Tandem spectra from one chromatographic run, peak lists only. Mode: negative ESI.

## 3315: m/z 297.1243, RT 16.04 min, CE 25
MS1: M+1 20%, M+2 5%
{"mz": [202.0788, 253.1347, 202.1013, 202.1074],
 "height": [999, 103, 95, 43]}

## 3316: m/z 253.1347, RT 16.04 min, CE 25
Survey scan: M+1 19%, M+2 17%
{"mz": [202.0788, 202.1010, 253.1348, 202.0436, 202.1076],
 "height": [999, 94, 80, 65, 42]}

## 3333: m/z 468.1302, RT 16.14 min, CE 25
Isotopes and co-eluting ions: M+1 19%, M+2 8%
{"mz": [202.0788, 440.1364, 394.1304, 202.1011, 202.0444, 202.1074, 378.1357, 376.1185],
 "height": [999, 130, 127, 103, 49, 43, 35, 31]}

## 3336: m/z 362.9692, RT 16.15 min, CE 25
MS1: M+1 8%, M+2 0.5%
{"mz": [202.0788, 318.9798, 168.9893, 118.9923, 202.1010, 202.1075],
 "height": [999, 552, 519, 172, 109, 51]}

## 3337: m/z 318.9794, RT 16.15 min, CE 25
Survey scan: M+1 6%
{"mz": [168.9893, 318.9798, 202.0788, 118.9923, 202.1009, 202.1075, 202.8882],
 "height": [999, 792, 791, 440, 80, 47, 32]}

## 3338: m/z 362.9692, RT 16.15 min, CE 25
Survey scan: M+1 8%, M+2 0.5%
{"mz": [202.0788, 168.9893, 318.9800, 118.9923, 202.1010, 202.0436, 202.1077],
 "height": [999, 333, 245, 110, 107, 78, 55]}

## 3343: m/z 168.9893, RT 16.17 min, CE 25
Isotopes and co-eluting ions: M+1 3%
{"mz": [168.9893, 138.4246, 69.0936, 84.6291, 84.4208, 52.0892, 80.6192, 79.4575, 85.1917, 57.2283, 96.5519],
 "height": [999, 27, 26, 25, 24, 23, 23, 23, 23, 21, 21]}

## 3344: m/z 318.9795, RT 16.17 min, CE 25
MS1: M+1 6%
{"mz": [202.0788, 168.9893, 318.9797, 118.9923, 202.1011, 202.1144, 169.9925, 202.8874],
 "height": [999, 830, 442, 353, 119, 48, 43, 33]}

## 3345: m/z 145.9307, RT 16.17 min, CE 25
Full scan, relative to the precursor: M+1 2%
{"mz": [101.0605, 83.0497, 100.9335, 130.0111],
 "height": [999, 662, 648, 455]}

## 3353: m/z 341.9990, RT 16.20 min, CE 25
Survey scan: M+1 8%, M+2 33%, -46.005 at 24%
{"mz": [202.0788, 202.1012, 202.0500, 252.0042, 202.0381, 295.9945],
 "height": [999, 105, 91, 68, 36, 30]}

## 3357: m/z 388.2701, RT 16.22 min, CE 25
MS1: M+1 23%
{"mz": [202.0788, 202.1012, 199.1705, 202.0505, 202.1075],
 "height": [999, 108, 86, 76, 33]}

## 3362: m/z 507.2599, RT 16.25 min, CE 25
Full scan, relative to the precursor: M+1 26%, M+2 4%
{"mz": [202.0788, 193.0354, 202.1010, 507.2613, 202.0500, 113.0241, 202.0444, 202.1074, 194.0385, 72.9927, 101.0241],
 "height": [999, 262, 95, 86, 78, 58, 40, 36, 35, 32, 31]}

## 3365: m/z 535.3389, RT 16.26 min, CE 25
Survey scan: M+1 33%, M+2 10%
{"mz": [202.0788, 535.3401, 202.0497, 202.1012, 202.1143],
 "height": [999, 203, 108, 97, 35]}

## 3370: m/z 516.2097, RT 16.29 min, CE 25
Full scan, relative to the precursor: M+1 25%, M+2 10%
{"mz": [202.0788, 516.2108, 202.1012, 202.0500, 96.9597],
 "height": [999, 198, 99, 92, 38]}

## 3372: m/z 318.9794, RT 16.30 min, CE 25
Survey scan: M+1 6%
{"mz": [168.9893, 318.9798, 202.0788, 118.9923, 202.1008, 202.1075],
 "height": [999, 921, 746, 399, 74, 38]}

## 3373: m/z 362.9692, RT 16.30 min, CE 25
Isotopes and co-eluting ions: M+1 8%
{"mz": [202.0788, 168.9894, 318.9796, 202.1013, 118.9924, 202.0496, 202.1072, 319.9826, 202.0449],
 "height": [999, 365, 288, 126, 118, 59, 45, 39, 35]}

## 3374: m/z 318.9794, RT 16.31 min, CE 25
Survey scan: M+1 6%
{"mz": [202.0788, 168.9893, 318.9798, 118.9923, 202.1012, 169.9925, 202.8870],
 "height": [999, 680, 512, 336, 128, 41, 33]}

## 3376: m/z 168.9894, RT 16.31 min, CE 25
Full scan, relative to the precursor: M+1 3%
{"mz": [168.9893, 57.5227, 114.5090, 52.7828, 107.5012, 143.2821, 98.3590, 150.5100, 149.9084, 165.3292, 80.7838, 141.7420, 114.2311],
 "height": [999, 31, 30, 29, 29, 28, 27, 27, 26, 25, 25, 25, 24]}

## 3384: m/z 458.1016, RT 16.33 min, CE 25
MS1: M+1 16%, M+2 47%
{"mz": [202.0788, 202.1010, 202.0500, 412.0969, 202.8872, 326.9951, 202.1145],
 "height": [999, 91, 87, 52, 44, 32, 31]}

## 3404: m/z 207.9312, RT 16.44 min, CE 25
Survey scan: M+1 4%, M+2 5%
{"mz": [202.0788, 202.1010, 202.1078, 145.9307],
 "height": [999, 87, 41, 33]}

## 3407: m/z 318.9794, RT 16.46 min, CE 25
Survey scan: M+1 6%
{"mz": [202.0788, 168.9893, 318.9798, 118.9923, 202.1012, 202.1075, 169.9926, 202.1137],
 "height": [999, 818, 527, 360, 119, 47, 42, 32]}

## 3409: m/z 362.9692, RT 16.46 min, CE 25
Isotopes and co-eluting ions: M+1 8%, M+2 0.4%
{"mz": [202.0788, 168.9893, 318.9796, 118.9924, 202.1012, 202.0499],
 "height": [999, 472, 422, 165, 102, 97]}

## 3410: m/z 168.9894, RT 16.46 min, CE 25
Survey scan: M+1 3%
{"mz": [168.9893, 165.8292, 121.1247, 85.1079],
 "height": [999, 29, 23, 22]}

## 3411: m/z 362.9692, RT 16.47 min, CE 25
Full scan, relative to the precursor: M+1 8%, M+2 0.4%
{"mz": [202.0788, 168.9893, 318.9796, 202.1011, 118.9923, 202.1074, 202.8868],
 "height": [999, 354, 280, 122, 113, 43, 31]}

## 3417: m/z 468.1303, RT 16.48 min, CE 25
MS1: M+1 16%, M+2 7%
{"mz": [202.0788, 202.1013, 394.1304, 376.1201, 378.1357],
 "height": [999, 100, 91, 77, 35]}

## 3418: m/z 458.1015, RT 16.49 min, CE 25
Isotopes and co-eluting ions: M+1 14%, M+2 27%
{"mz": [202.0788, 412.0966, 202.1013, 202.0437, 202.1075, 202.0498, 326.9947, 413.0984],
 "height": [999, 149, 98, 75, 57, 55, 34, 31]}

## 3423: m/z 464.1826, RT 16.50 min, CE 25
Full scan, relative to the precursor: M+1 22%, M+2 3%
{"mz": [202.0788, 202.1012, 464.1838, 420.1937, 202.1078, 376.2020, 348.1721],
 "height": [999, 108, 86, 78, 48, 36, 34]}

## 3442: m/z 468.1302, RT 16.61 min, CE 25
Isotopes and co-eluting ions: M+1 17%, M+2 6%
{"mz": [202.0788, 394.1304, 440.1366, 202.1012, 376.1205, 202.0501, 378.1358, 395.1331, 412.1410, 202.1074, 202.8880, 309.0282, 202.0385],
 "height": [999, 201, 167, 100, 70, 67, 61, 60, 50, 41, 35, 34, 30]}

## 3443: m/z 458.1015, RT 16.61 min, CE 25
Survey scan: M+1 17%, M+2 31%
{"mz": [202.0788, 412.0969, 202.1012, 202.0502, 202.8882, 202.1075, 326.9952, 269.2130],
 "height": [999, 118, 113, 74, 46, 37, 34, 30]}

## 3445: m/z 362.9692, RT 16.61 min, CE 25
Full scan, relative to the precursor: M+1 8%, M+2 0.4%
{"mz": [202.0788, 318.9798, 168.9893, 118.9923, 202.1009, 202.1076, 202.8884],
 "height": [999, 561, 522, 152, 114, 62, 32]}

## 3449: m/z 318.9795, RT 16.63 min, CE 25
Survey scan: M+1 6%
{"mz": [168.9893, 318.9797, 202.0788, 118.9923, 202.1009, 202.0498, 202.1145],
 "height": [999, 769, 681, 393, 78, 72, 31]}

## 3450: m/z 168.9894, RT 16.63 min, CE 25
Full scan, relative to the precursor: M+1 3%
{"mz": [168.9894, 150.9373, 150.9430, 74.0199],
 "height": [999, 50, 32, 25]}

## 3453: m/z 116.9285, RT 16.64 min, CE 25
{"mz": [116.9282, 99.9255, 73.0291],
 "height": [999, 502, 204]}

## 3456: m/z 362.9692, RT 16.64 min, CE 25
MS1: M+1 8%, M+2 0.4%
{"mz": [202.0788, 168.9893, 318.9796, 118.9924, 202.1011, 202.0499, 202.8878],
 "height": [999, 389, 288, 122, 95, 92, 33]}

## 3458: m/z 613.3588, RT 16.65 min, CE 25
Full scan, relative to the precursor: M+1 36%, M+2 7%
{"mz": [202.0788, 613.3588, 202.1010, 202.1076, 202.0504, 202.0442, 202.8889],
 "height": [999, 849, 86, 52, 51, 48, 33]}

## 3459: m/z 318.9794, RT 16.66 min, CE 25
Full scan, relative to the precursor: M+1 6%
{"mz": [202.0788, 168.9893, 318.9798, 118.9923, 202.1011, 202.1074, 202.0443, 202.0498, 169.9927],
 "height": [999, 828, 793, 364, 113, 55, 49, 43, 35]}

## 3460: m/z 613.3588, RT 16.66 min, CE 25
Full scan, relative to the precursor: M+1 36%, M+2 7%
{"mz": [202.0788, 202.1010, 613.3610, 202.1078],
 "height": [999, 96, 84, 41]}

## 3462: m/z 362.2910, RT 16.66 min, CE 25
{"mz": [202.0788, 318.9798, 168.9893, 118.9923, 202.1009, 202.1079],
 "height": [999, 930, 759, 256, 94, 68]}

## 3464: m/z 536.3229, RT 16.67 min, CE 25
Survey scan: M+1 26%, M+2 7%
{"mz": [202.0788, 536.3248, 202.1010, 202.0505, 202.1077, 202.1135],
 "height": [999, 159, 83, 56, 45, 32]}

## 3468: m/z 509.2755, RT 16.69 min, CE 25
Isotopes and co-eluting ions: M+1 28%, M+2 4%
{"mz": [202.0788, 193.0354, 509.2773, 202.1010, 202.0438, 202.0504, 113.0240, 202.1075, 194.0388, 202.8885, 131.0347],
 "height": [999, 260, 250, 98, 60, 58, 54, 47, 37, 34, 30]}

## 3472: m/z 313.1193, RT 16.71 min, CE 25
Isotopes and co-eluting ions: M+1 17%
{"mz": [202.0788, 313.1198, 202.1014, 202.1077, 285.1248, 202.0432, 251.1192, 202.8888, 269.1303],
 "height": [999, 201, 95, 53, 51, 41, 36, 34, 30]}

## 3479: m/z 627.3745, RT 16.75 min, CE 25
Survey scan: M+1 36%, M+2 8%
{"mz": [202.0788, 202.1010, 202.0437, 202.1074],
 "height": [999, 99, 50, 45]}

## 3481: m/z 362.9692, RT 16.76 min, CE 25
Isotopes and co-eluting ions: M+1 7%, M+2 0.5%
{"mz": [202.0788, 318.9798, 168.9893, 118.9923, 202.1010, 202.1074, 202.1139, 319.9829],
 "height": [999, 664, 533, 191, 123, 42, 38, 32]}

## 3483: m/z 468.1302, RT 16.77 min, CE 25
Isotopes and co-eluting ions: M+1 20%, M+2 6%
{"mz": [202.0788, 376.1199, 394.1302, 202.1012, 378.1348, 202.1075],
 "height": [999, 102, 100, 98, 60, 49]}

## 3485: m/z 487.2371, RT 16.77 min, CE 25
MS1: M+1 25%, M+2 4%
{"mz": [487.2371, 202.0788, 202.1010, 96.9599, 202.0435, 202.1078],
 "height": [999, 911, 87, 73, 51, 43]}

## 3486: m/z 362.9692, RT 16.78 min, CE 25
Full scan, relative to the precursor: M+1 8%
{"mz": [202.0788, 318.9798, 168.9893, 118.9923, 202.1011, 202.1074, 319.9831, 202.8874],
 "height": [999, 394, 369, 127, 116, 53, 42, 34]}

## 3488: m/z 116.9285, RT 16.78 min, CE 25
{"mz": [116.9282, 99.9255, 73.0291],
 "height": [999, 485, 188]}

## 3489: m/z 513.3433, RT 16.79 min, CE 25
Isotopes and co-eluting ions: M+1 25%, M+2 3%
{"mz": [202.0788, 202.1011, 202.0437, 202.1077],
 "height": [999, 97, 59, 52]}

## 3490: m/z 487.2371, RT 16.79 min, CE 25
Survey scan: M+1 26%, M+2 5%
{"mz": [202.0788, 487.2372, 96.9599, 202.1012, 202.1073, 202.0385],
 "height": [999, 447, 92, 87, 45, 33]}

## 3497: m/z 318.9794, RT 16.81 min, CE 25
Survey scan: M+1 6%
{"mz": [202.0788, 168.9893, 318.9797, 118.9923, 202.1011, 202.1075, 169.9927, 202.1135],
 "height": [999, 834, 582, 326, 111, 54, 47, 34]}

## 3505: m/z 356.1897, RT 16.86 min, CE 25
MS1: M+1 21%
{"mz": [202.0788, 211.1526, 202.1010, 202.0499, 202.0445, 255.1426, 202.1074],
 "height": [999, 207, 101, 87, 47, 46, 36]}

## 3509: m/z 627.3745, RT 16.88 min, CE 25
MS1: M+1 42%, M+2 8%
{"mz": [202.0788, 627.3770, 202.1010, 202.0502, 202.1079, 202.0384, 202.1134],
 "height": [999, 202, 89, 70, 44, 36, 31]}

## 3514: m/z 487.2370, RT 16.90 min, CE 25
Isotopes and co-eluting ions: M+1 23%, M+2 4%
{"mz": [487.2371, 202.0788, 96.9599, 202.1013, 202.1074],
 "height": [999, 597, 78, 48, 30]}

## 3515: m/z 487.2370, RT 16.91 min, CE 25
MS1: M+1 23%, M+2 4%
{"mz": [202.0788, 487.2379, 96.9598, 202.1009, 202.1075],
 "height": [999, 612, 134, 104, 60]}

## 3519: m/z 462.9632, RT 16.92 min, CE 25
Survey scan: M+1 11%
{"mz": [202.0788, 202.1011, 202.0504, 202.1075, 202.0385],
 "height": [999, 98, 65, 40, 39]}

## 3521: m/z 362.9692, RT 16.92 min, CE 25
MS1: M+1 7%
{"mz": [202.0788, 318.9797, 168.9893, 118.9923, 202.1012, 202.1075, 202.1136, 202.0384],
 "height": [999, 590, 561, 189, 112, 50, 38, 34]}

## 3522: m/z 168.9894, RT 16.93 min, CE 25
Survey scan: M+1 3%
{"mz": [168.9893, 150.9354, 150.9411, 153.0904, 121.0699, 135.8919, 75.0254, 94.9654, 82.9564, 75.0079],
 "height": [999, 34, 28, 27, 27, 27, 24, 23, 23, 23]}

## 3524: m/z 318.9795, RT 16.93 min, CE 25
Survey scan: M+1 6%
{"mz": [168.9893, 318.9798, 202.0788, 118.9923, 202.1010, 202.1075],
 "height": [999, 711, 657, 397, 72, 38]}

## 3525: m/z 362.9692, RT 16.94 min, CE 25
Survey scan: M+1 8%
{"mz": [202.0788, 318.9797, 168.9893, 118.9924, 202.1010, 202.1075, 319.9827, 202.8877],
 "height": [999, 437, 387, 121, 115, 61, 43, 39]}

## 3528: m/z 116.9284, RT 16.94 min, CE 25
{"mz": [116.9282, 99.9255, 73.0291, 71.0499],
 "height": [999, 464, 190, 17]}

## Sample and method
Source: Homo sapiens
MS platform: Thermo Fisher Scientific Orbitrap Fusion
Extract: methanol
Material: infant stool
Clinical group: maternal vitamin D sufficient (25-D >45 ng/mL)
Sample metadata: vitamin d status: High; sample source: Infant Stool MS Ionization; chromatography: Reversed phase; Phenomenex Luna C18 (100 mm x 1 mm, 3-micron, 100 angstrom Pore)
Study: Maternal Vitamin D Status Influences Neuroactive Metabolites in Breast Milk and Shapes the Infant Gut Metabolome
